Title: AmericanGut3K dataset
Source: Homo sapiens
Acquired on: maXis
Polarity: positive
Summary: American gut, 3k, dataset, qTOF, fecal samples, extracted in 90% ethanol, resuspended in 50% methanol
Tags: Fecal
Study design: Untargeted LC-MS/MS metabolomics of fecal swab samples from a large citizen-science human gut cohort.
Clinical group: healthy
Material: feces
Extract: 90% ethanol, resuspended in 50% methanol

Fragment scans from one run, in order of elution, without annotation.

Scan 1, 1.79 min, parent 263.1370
117.052 [5];
118.921 [6];
124.086 [4];
146.094 [5];
175.965 [10];
187.070 [7];
212.107 [8];
244.101 [5];
254.137 [7];
258.042 [5];
261.131 [100];
263.138 [25]

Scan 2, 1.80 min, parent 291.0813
132.102 [10];
142.999 [4];
159.038 [7];
163.029 [5];
195.020 [4];
202.121 [5];
222.071 [5];
222.998 [6];
229.991 [6];
231.102 [8];
252.032 [7];
265.097 [6];
287.304 [5];
289.089 [100]

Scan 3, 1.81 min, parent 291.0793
131.080 [3];
134.039 [3];
142.026 [3];
151.026 [3];
165.008 [3];
177.044 [4];
177.097 [5];
195.052 [7];
221.081 [3];
232.093 [4];
237.060 [3];
257.980 [3];
289.089 [100];
291.081 [55]

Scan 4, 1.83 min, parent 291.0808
102.048 [3];
159.077 [4];
195.051 [3];
207.125 [4];
216.111 [3];
231.085 [8];
248.027 [3];
249.037 [3];
251.079 [5];
252.752 [3];
265.095 [3];
289.090 [100];
289.213 [3];
291.085 [50]

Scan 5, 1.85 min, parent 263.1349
193.066 [4];
196.877 [2];
261.083 [3];
261.131 [100];
263.137 [28]

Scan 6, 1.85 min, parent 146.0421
91.021 [12];
100.028 [12];
113.036 [46];
114.970 [9];
118.941 [9];
123.967 [10];
125.027 [15];
126.044 [78];
133.016 [22];
133.034 [38];
135.048 [15];
141.047 [13];
142.040 [24];
146.043 [100]

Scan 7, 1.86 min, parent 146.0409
95.023 [8];
104.047 [7];
112.017 [7];
113.035 [42];
122.041 [21];
126.045 [100];
133.020 [20];
133.035 [30];
134.974 [5];
135.048 [25];
141.049 [11];
146.044 [65]

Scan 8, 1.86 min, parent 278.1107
136.066 [6];
158.067 [8];
163.025 [10];
168.927 [6];
180.945 [6];
184.025 [8];
207.054 [13];
217.103 [9];
228.131 [6];
259.118 [8];
263.208 [6];
275.116 [11];
276.116 [100];
276.158 [7]

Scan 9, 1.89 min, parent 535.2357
145.093 [4];
193.060 [3];
219.071 [3];
233.072 [3];
251.964 [3];
253.054 [3];
261.128 [17];
297.092 [100];
298.100 [11];
367.041 [3];
394.898 [3];
396.114 [3];
406.047 [3];
491.054 [3]

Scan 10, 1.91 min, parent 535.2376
126.000 [5];
170.086 [5];
225.099 [5];
261.131 [21];
262.116 [5];
280.139 [4];
280.953 [4];
297.093 [100];
298.094 [19];
332.899 [5];
344.112 [4];
399.969 [5];
448.479 [5];
532.225 [5]

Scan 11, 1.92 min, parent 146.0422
100.026 [15];
104.031 [19];
113.035 [51];
114.969 [14];
121.968 [18];
126.042 [100];
128.955 [17];
132.024 [14];
133.010 [15];
133.033 [22];
134.031 [12];
134.049 [15];
142.039 [21];
146.042 [62]

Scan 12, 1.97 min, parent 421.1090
134.062 [7];
160.023 [9];
161.098 [11];
170.058 [7];
220.905 [7];
271.138 [7];
273.148 [9];
329.972 [10];
333.150 [7];
372.996 [10];
392.177 [8];
396.839 [11];
405.149 [11];
421.112 [100]

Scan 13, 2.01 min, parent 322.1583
78.999 [6];
141.041 [4];
164.073 [7];
176.075 [7];
182.081 [25];
205.164 [5];
207.056 [5];
213.944 [5];
301.023 [4];
303.141 [100];
304.142 [11];
305.142 [6];
320.149 [7];
322.154 [20]

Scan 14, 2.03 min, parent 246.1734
85.029 [100];
124.088 [42];
149.043 [32];
157.050 [48];
163.021 [33];
163.082 [59];
181.082 [29];
194.064 [35];
217.959 [36];
223.989 [50];
230.045 [33];
240.055 [47];
240.881 [27]

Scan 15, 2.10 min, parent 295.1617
83.069 [9];
86.061 [7];
86.094 [9];
96.043 [9];
133.078 [11];
136.078 [100];
159.036 [8];
165.102 [8];
166.080 [9];
173.072 [8];
192.104 [16];
206.082 [9];
256.881 [7];
295.163 [22]

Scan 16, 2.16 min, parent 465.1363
86.096 [8];
153.002 [8];
185.127 [8];
207.049 [10];
287.131 [9];
305.147 [8];
307.952 [8];
334.061 [8];
334.115 [15];
356.152 [11];
376.142 [8];
382.652 [11];
439.033 [10];
465.138 [100]

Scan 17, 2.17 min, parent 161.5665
100.988 [8];
113.036 [15];
117.035 [26];
119.001 [13];
126.043 [100];
135.049 [8];
135.114 [6];
137.014 [8];
138.018 [6];
139.024 [7];
139.053 [96];
140.058 [7];
144.904 [7];
148.056 [68]

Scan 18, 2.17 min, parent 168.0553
84.959 [14];
124.099 [3];
125.987 [3];
126.045 [5];
129.100 [3];
130.082 [3];
133.021 [3];
138.033 [5];
139.029 [4];
139.053 [15];
147.037 [3];
148.057 [12];
163.026 [4];
168.055 [100]

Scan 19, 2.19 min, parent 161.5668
104.031 [7];
113.036 [29];
119.005 [10];
121.083 [6];
122.039 [8];
126.043 [61];
126.115 [8];
135.050 [28];
137.016 [7];
139.051 [100];
139.156 [7];
140.058 [7];
145.015 [31];
148.057 [84]

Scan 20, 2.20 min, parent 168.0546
91.022 [1];
102.967 [1];
117.040 [2];
120.026 [2];
126.044 [16];
132.984 [2];
133.970 [1];
139.051 [14];
139.984 [2];
146.041 [4];
147.039 [5];
148.056 [9];
155.047 [7];
168.055 [100]

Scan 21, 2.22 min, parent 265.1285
87.047 [7];
103.043 [12];
112.096 [8];
117.067 [8];
120.080 [100];
121.083 [17];
123.081 [12];
130.046 [8];
147.011 [12];
206.932 [7];
218.091 [7];
227.176 [7];
246.132 [7];
252.043 [8]

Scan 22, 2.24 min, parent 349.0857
83.083 [7];
159.980 [6];
172.103 [7];
184.073 [7];
221.073 [18];
241.085 [8];
247.092 [6];
249.037 [7];
265.096 [8];
291.074 [13];
317.826 [7];
341.173 [6];
347.171 [31];
349.083 [100]

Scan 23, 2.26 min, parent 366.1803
175.119 [5];
187.039 [6];
219.141 [5];
237.038 [5];
241.996 [6];
276.143 [6];
301.066 [5];
321.146 [8];
325.143 [5];
347.168 [100];
348.169 [12];
363.197 [5];
364.165 [14];
366.180 [30]

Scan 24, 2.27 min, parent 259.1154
88.038 [5];
94.064 [5];
101.070 [6];
113.964 [5];
126.091 [7];
147.061 [7];
184.990 [11];
190.072 [6];
201.099 [6];
204.046 [6];
235.029 [5];
237.077 [7];
241.053 [5];
259.113 [100]

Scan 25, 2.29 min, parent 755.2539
159.126 [11];
240.042 [14];
241.047 [10];
252.006 [10];
252.041 [21];
257.048 [10];
311.031 [10];
383.087 [15];
526.144 [12];
527.652 [10];
555.172 [15];
559.303 [12];
735.265 [11];
755.251 [100]

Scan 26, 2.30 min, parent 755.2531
255.028 [8];
300.123 [10];
311.045 [8];
331.010 [8];
398.093 [9];
410.103 [11];
455.090 [9];
496.234 [7];
555.164 [14];
583.196 [7];
627.211 [11];
728.256 [13];
753.309 [8];
755.252 [100]

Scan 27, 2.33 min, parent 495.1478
140.070 [4];
142.942 [6];
149.133 [4];
221.111 [4];
231.053 [5];
306.174 [5];
363.056 [4];
375.194 [7];
376.201 [5];
442.106 [7];
444.224 [4];
493.169 [4];
493.230 [6];
495.148 [100]

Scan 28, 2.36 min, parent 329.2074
89.059 [89];
90.062 [6];
107.069 [3];
133.086 [100];
134.089 [7];
177.112 [36];
178.115 [6];
221.138 [6];
239.149 [8];
283.176 [7];
327.201 [87];
329.206 [4]

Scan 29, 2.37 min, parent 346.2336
89.059 [50];
90.063 [5];
133.086 [43];
134.090 [5];
177.111 [20];
183.078 [13];
221.139 [5];
239.148 [5];
283.175 [4];
327.201 [100];
328.205 [27];
329.207 [4];
344.227 [6]

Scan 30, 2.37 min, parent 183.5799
100.990 [4];
114.040 [4];
126.043 [23];
135.050 [8];
137.011 [7];
139.052 [45];
145.016 [6];
148.056 [31];
159.971 [12];
161.065 [100];
162.068 [5];
163.029 [18];
165.024 [5];
181.036 [17]

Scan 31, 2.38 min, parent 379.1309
163.028 [5];
177.044 [5];
189.042 [3];
207.054 [6];
221.068 [3];
233.075 [3];
251.082 [7];
277.096 [12];
293.068 [3];
319.136 [9];
321.118 [4];
333.031 [3];
377.143 [62];
379.132 [100]

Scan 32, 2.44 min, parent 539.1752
110.072 [3];
132.076 [2];
195.054 [3];
226.849 [3];
230.082 [2];
234.093 [2];
283.117 [4];
332.198 [3];
364.118 [3];
375.200 [3];
391.187 [3];
419.232 [13];
537.145 [4];
539.175 [100]

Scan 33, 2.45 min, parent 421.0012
79.017 [4];
139.025 [4];
163.014 [4];
217.111 [4];
221.016 [9];
223.014 [9];
228.994 [9];
327.978 [4];
328.987 [6];
363.171 [5];
405.169 [13];
419.003 [100];
419.257 [5];
421.002 [91]

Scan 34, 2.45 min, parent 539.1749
102.062 [2];
129.125 [3];
180.103 [2];
337.163 [3];
355.163 [2];
375.204 [3];
419.222 [11];
437.254 [2];
439.236 [2];
461.241 [2];
536.263 [3];
537.206 [4];
537.258 [4];
539.176 [100]

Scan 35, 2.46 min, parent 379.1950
86.098 [4];
193.106 [4];
198.075 [3];
235.138 [4];
253.143 [3];
281.149 [3];
319.134 [12];
320.145 [3];
342.993 [3];
346.085 [3];
347.161 [9];
355.199 [3];
377.141 [99];
379.194 [100]

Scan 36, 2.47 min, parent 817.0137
221.020 [7];
223.014 [3];
238.986 [7];
326.977 [4];
415.994 [4];
416.994 [9];
417.498 [3];
417.988 [6];
418.495 [3];
419.002 [100];
420.006 [15];
420.998 [85];
422.003 [11];
423.002 [16]

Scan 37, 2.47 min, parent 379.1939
113.037 [5];
116.076 [7];
120.079 [5];
136.930 [5];
180.985 [15];
182.981 [10];
183.107 [5];
239.111 [5];
272.149 [5];
319.140 [18];
326.984 [6];
347.156 [7];
377.143 [46];
379.193 [100]

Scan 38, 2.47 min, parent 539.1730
216.969 [6];
265.109 [7];
318.015 [8];
335.963 [6];
377.151 [10];
390.912 [8];
419.222 [14];
419.248 [14];
452.943 [8];
489.961 [8];
493.389 [8];
520.237 [7];
523.252 [9];
539.174 [100]

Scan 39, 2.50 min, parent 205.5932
89.058 [3];
126.043 [4];
139.051 [22];
145.019 [17];
148.057 [9];
161.064 [80];
162.063 [5];
163.028 [24];
174.081 [3];
181.037 [15];
183.078 [100];
184.078 [4];
189.045 [11];
190.048 [4]

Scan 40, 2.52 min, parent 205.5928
100.992 [4];
101.056 [4];
126.044 [5];
139.051 [30];
145.018 [8];
148.058 [16];
161.065 [65];
163.030 [19];
174.076 [4];
181.037 [8];
183.041 [4];
183.079 [100];
187.024 [4];
189.044 [17]

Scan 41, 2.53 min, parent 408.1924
349.184 [55];
350.189 [9];
408.192 [100]

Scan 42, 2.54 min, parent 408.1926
349.183 [52];
350.188 [8];
408.192 [100]

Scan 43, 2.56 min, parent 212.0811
109.052 [7];
135.052 [5];
139.052 [26];
140.052 [5];
146.039 [6];
147.061 [4];
161.063 [17];
162.076 [8];
165.051 [5];
167.094 [7];
183.075 [21];
192.082 [6];
196.130 [8];
212.082 [100]

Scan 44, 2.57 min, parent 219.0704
96.870 [5];
126.043 [13];
133.020 [4];
139.053 [4];
146.038 [4];
155.047 [8];
161.067 [7];
168.054 [5];
177.042 [5];
181.063 [6];
182.073 [4];
190.066 [27];
196.067 [4];
219.070 [100]

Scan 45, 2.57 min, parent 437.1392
177.046 [3];
199.088 [3];
207.056 [3];
221.071 [4];
251.084 [3];
263.140 [3];
265.092 [6];
291.128 [2];
376.105 [3];
379.126 [12];
380.139 [2];
435.149 [3];
435.218 [24];
437.138 [100]

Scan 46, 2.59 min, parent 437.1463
109.074 [9];
143.117 [8];
156.107 [10];
161.095 [9];
245.943 [9];
291.115 [13];
315.079 [10];
316.088 [9];
335.098 [13];
336.650 [8];
349.187 [15];
375.169 [9];
387.472 [10];
435.224 [100]

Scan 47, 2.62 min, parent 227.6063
100.990 [4];
139.052 [20];
145.018 [15];
148.057 [9];
161.066 [48];
163.027 [32];
174.072 [7];
181.038 [13];
183.078 [59];
189.044 [28];
196.086 [6];
205.091 [100];
207.054 [52];
225.065 [11]

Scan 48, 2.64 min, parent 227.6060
126.043 [5];
139.051 [16];
145.016 [15];
161.064 [53];
162.068 [6];
163.028 [23];
174.071 [8];
181.039 [16];
183.078 [47];
189.043 [12];
205.091 [100];
206.094 [5];
207.055 [42];
225.064 [12]

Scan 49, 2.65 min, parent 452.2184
393.210 [58];
394.214 [8];
452.219 [100]

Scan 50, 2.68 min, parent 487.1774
103.039 [4];
121.103 [3];
133.087 [4];
147.064 [3];
177.114 [3];
429.133 [4];
429.168 [48];
430.167 [4];
443.187 [4];
443.206 [4];
467.173 [5];
485.136 [3];
485.230 [3];
487.176 [100]

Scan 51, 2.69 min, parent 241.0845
139.052 [13];
146.042 [18];
152.062 [6];
155.047 [6];
159.047 [18];
161.064 [35];
168.052 [28];
181.062 [32];
190.068 [29];
203.075 [9];
207.053 [9];
212.081 [13];
218.079 [8];
241.083 [100]

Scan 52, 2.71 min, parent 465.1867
349.183 [16];
407.190 [100];
408.192 [25]

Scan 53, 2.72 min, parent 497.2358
214.100 [1];
308.349 [1];
365.059 [1];
370.238 [1];
372.716 [1];
400.127 [1];
495.188 [1];
495.242 [7];
497.236 [100]

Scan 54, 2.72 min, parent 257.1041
89.059 [10];
130.971 [8];
147.037 [31];
160.047 [26];
179.000 [16];
182.059 [18];
183.064 [8];
204.074 [24];
205.019 [16];
223.025 [7];
231.030 [7];
234.091 [7];
235.090 [9];
257.104 [100]

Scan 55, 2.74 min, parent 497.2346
437.235 [11];
438.241 [3];
495.241 [100];
497.237 [40]

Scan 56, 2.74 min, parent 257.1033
89.060 [16];
138.035 [29];
139.050 [11];
147.038 [43];
160.047 [22];
161.065 [13];
179.000 [18];
182.062 [28];
204.071 [35];
205.019 [20];
205.091 [31];
227.104 [15];
249.043 [26];
257.103 [100]

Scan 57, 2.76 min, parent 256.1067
139.052 [9];
146.042 [8];
147.037 [14];
159.054 [9];
161.065 [10];
168.053 [9];
174.073 [9];
177.046 [7];
183.077 [14];
205.092 [17];
207.053 [9];
225.086 [7];
227.101 [17];
256.108 [100]

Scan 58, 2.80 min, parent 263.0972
139.055 [15];
146.043 [17];
155.049 [9];
159.053 [10];
161.066 [21];
168.051 [23];
181.064 [12];
183.079 [8];
190.069 [8];
203.075 [10];
225.090 [14];
234.094 [8];
240.094 [7];
263.098 [100]

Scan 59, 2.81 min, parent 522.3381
87.043 [3];
89.059 [42];
133.086 [45];
134.089 [3];
177.112 [21];
221.138 [7];
265.164 [4];
271.130 [16];
309.191 [3];
503.306 [100];
504.310 [22];
505.312 [5];
520.333 [88];
522.339 [5]

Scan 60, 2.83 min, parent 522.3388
87.044 [4];
89.059 [39];
133.086 [48];
177.112 [22];
221.138 [8];
265.165 [4];
271.131 [15];
309.192 [3];
459.280 [3];
503.307 [100];
504.310 [26];
505.312 [5];
520.333 [89];
522.337 [5]

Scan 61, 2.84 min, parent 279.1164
138.033 [23];
146.040 [22];
147.037 [52];
160.046 [34];
161.064 [31];
168.058 [45];
179.004 [30];
183.075 [26];
203.074 [36];
204.070 [32];
227.106 [45];
249.118 [23];
251.087 [27];
279.119 [100]

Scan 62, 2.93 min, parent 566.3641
87.043 [3];
89.059 [32];
133.085 [34];
134.089 [2];
177.111 [14];
221.139 [5];
265.164 [2];
309.191 [3];
547.333 [66];
548.335 [16];
549.341 [5];
564.360 [100];
566.364 [6]

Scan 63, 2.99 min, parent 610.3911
87.044 [3];
89.059 [26];
133.086 [28];
177.113 [11];
221.138 [4];
265.164 [2];
315.158 [3];
591.359 [47];
592.363 [12];
593.365 [3];
608.386 [100];
610.390 [6]

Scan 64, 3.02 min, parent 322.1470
89.059 [8];
139.051 [5];
145.017 [3];
146.041 [4];
147.037 [4];
168.067 [3];
171.140 [5];
183.078 [8];
203.033 [3];
207.054 [7];
225.094 [5];
251.082 [6];
271.131 [7];
322.149 [100]

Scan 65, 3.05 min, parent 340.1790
89.059 [1];
133.085 [1];
144.077 [1];
166.086 [1];
188.102 [1];
337.674 [2];
338.173 [6];
338.674 [1];
340.179 [100]

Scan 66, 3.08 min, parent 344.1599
89.059 [11];
90.061 [6];
103.037 [7];
133.087 [10];
146.042 [6];
147.038 [8];
160.043 [8];
168.053 [9];
181.060 [9];
196.083 [11];
269.112 [9];
271.128 [8];
293.146 [13];
344.160 [100]

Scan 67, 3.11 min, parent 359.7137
89.059 [100];
133.086 [71];
144.077 [46];
166.090 [48];
177.112 [36];
188.104 [49];
207.054 [19];
210.118 [30];
232.130 [23];
251.081 [23];
277.095 [12];
337.169 [30];
351.201 [41];
351.704 [20]

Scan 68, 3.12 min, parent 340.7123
80.054 [14];
87.043 [4];
89.059 [100];
90.063 [5];
102.067 [22];
107.069 [5];
124.081 [21];
133.086 [88];
134.089 [5];
146.094 [10];
155.099 [26];
177.112 [40];
199.126 [7];
221.139 [11]

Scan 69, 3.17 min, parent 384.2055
89.059 [7];
90.062 [1];
133.085 [4];
144.077 [3];
166.091 [4];
177.112 [2];
188.104 [2];
210.116 [2];
221.140 [1];
373.220 [1];
373.713 [1];
381.698 [5];
382.201 [4];
384.206 [100]

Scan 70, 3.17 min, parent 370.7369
89.059 [100];
102.067 [9];
124.081 [12];
133.086 [81];
144.076 [19];
146.093 [7];
155.099 [18];
166.091 [18];
177.113 [62];
188.103 [17];
199.126 [17];
221.140 [18];
243.153 [7];
362.225 [7]

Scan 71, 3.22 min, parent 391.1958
80.054 [16];
87.043 [6];
89.059 [100];
102.067 [9];
124.080 [14];
133.086 [97];
155.099 [34];
175.095 [5];
177.112 [76];
199.129 [23];
221.138 [21];
384.236 [16];
384.739 [6];
391.195 [55]

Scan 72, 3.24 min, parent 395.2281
89.059 [100];
133.086 [76];
134.088 [8];
144.077 [36];
155.100 [11];
166.090 [42];
175.097 [6];
177.112 [49];
188.104 [27];
199.125 [6];
210.116 [16];
221.139 [19];
232.129 [9];
395.226 [8]

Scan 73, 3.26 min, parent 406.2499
80.054 [13];
87.043 [8];
89.059 [100];
102.068 [12];
124.081 [15];
133.085 [88];
134.089 [6];
146.094 [9];
155.099 [27];
177.113 [53];
178.115 [6];
199.125 [15];
221.139 [19];
265.164 [5]

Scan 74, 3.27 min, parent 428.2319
89.059 [10];
133.086 [6];
144.077 [2];
166.089 [5];
177.112 [3];
188.104 [6];
210.119 [3];
232.134 [2];
254.144 [2];
417.239 [3];
425.217 [2];
425.723 [8];
426.225 [3];
428.231 [100]

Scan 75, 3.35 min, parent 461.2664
89.059 [100];
133.085 [84];
144.078 [36];
166.091 [42];
175.095 [15];
177.112 [61];
188.105 [37];
199.128 [19];
210.115 [35];
221.140 [23];
232.129 [20];
243.150 [12];
265.166 [12];
461.265 [11]

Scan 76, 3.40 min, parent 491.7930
87.042 [11];
89.058 [66];
133.085 [100];
144.078 [27];
166.093 [30];
177.113 [52];
188.105 [55];
210.117 [30];
221.138 [27];
232.131 [30];
254.145 [22];
276.156 [11];
483.277 [77];
483.783 [23]

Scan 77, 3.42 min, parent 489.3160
89.059 [100];
133.085 [92];
144.078 [20];
166.091 [24];
177.113 [63];
188.104 [25];
210.118 [30];
221.136 [32];
254.145 [19];
480.803 [18];
483.280 [45];
483.782 [27];
487.260 [56];
487.767 [26]

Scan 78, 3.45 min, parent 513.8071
89.059 [94];
133.086 [100];
144.077 [22];
166.090 [46];
177.113 [36];
188.104 [47];
210.117 [24];
221.139 [27];
232.133 [22];
254.143 [33];
276.158 [17];
505.294 [98];
505.794 [41];
506.301 [19]

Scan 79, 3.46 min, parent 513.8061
89.059 [69];
133.086 [100];
144.078 [36];
166.090 [29];
177.113 [65];
188.105 [32];
210.117 [33];
232.130 [32];
254.144 [19];
276.158 [25];
505.297 [89];
505.793 [44];
506.294 [17];
513.800 [67]

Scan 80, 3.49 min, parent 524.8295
89.059 [100];
133.086 [91];
144.077 [25];
166.089 [25];
177.112 [42];
188.104 [30];
199.126 [12];
210.115 [18];
221.138 [27];
232.131 [23];
243.152 [12];
254.143 [10];
283.176 [9];
523.273 [48]

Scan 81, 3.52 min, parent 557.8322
89.059 [64];
133.085 [92];
144.077 [28];
166.091 [27];
177.112 [41];
188.104 [18];
221.140 [18];
232.129 [20];
254.142 [29];
276.157 [18];
549.319 [67];
549.822 [58];
550.320 [17];
557.832 [100]

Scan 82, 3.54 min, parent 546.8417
87.042 [14];
89.060 [100];
133.086 [93];
144.078 [27];
166.091 [16];
177.113 [76];
188.104 [34];
199.124 [15];
210.115 [22];
221.138 [31];
232.129 [25];
243.153 [12];
254.142 [18];
545.288 [44]

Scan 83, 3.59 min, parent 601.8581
89.059 [47];
133.085 [60];
144.074 [16];
166.091 [22];
177.113 [36];
221.138 [12];
254.143 [25];
298.172 [12];
590.867 [23];
593.345 [55];
593.843 [37];
594.355 [14];
599.385 [14];
601.860 [100]

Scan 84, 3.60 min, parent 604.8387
89.059 [17];
133.085 [17];
144.078 [9];
166.093 [8];
177.112 [13];
188.104 [9];
232.131 [8];
359.160 [12];
593.344 [20];
593.844 [9];
601.331 [8];
601.857 [32];
602.358 [17];
604.840 [100]

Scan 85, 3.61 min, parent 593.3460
89.059 [86];
124.081 [10];
133.085 [100];
144.074 [9];
166.091 [12];
177.111 [37];
188.103 [13];
210.116 [32];
221.141 [11];
232.130 [17];
254.144 [12];
265.166 [9];
591.369 [13];
593.341 [15]

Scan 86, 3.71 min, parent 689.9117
89.059 [45];
133.085 [33];
144.077 [16];
166.090 [9];
177.113 [25];
221.140 [8];
678.922 [16];
679.427 [11];
681.407 [20];
681.902 [10];
682.396 [10];
687.438 [18];
687.933 [17];
689.910 [100]

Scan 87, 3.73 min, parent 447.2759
80.054 [22];
89.059 [74];
90.064 [5];
102.067 [44];
124.081 [24];
133.085 [100];
146.094 [30];
155.098 [23];
168.104 [7];
177.113 [47];
199.126 [11];
221.133 [13];
445.204 [63];
445.748 [6]

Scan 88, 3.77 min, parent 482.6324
80.054 [17];
89.059 [93];
102.068 [22];
124.080 [27];
133.086 [100];
144.077 [15];
146.093 [15];
155.098 [15];
166.090 [36];
177.113 [43];
188.105 [20];
199.124 [13];
210.117 [16];
221.139 [26]

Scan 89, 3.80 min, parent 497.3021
80.056 [13];
89.059 [100];
124.081 [24];
133.086 [95];
144.077 [26];
146.093 [20];
155.099 [25];
166.091 [29];
177.113 [64];
188.103 [33];
199.126 [18];
215.128 [92];
221.140 [20];
479.282 [43]

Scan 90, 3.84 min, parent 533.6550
80.054 [12];
89.059 [72];
102.068 [10];
117.091 [12];
124.080 [13];
133.085 [100];
144.076 [31];
166.090 [39];
177.113 [32];
188.105 [41];
210.117 [14];
221.139 [23];
232.129 [17];
254.141 [9]

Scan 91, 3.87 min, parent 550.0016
80.054 [12];
87.042 [11];
89.059 [98];
102.068 [17];
124.079 [28];
133.086 [100];
144.077 [9];
146.095 [20];
155.099 [31];
166.089 [9];
177.112 [70];
199.126 [25];
221.137 [33];
265.161 [14]
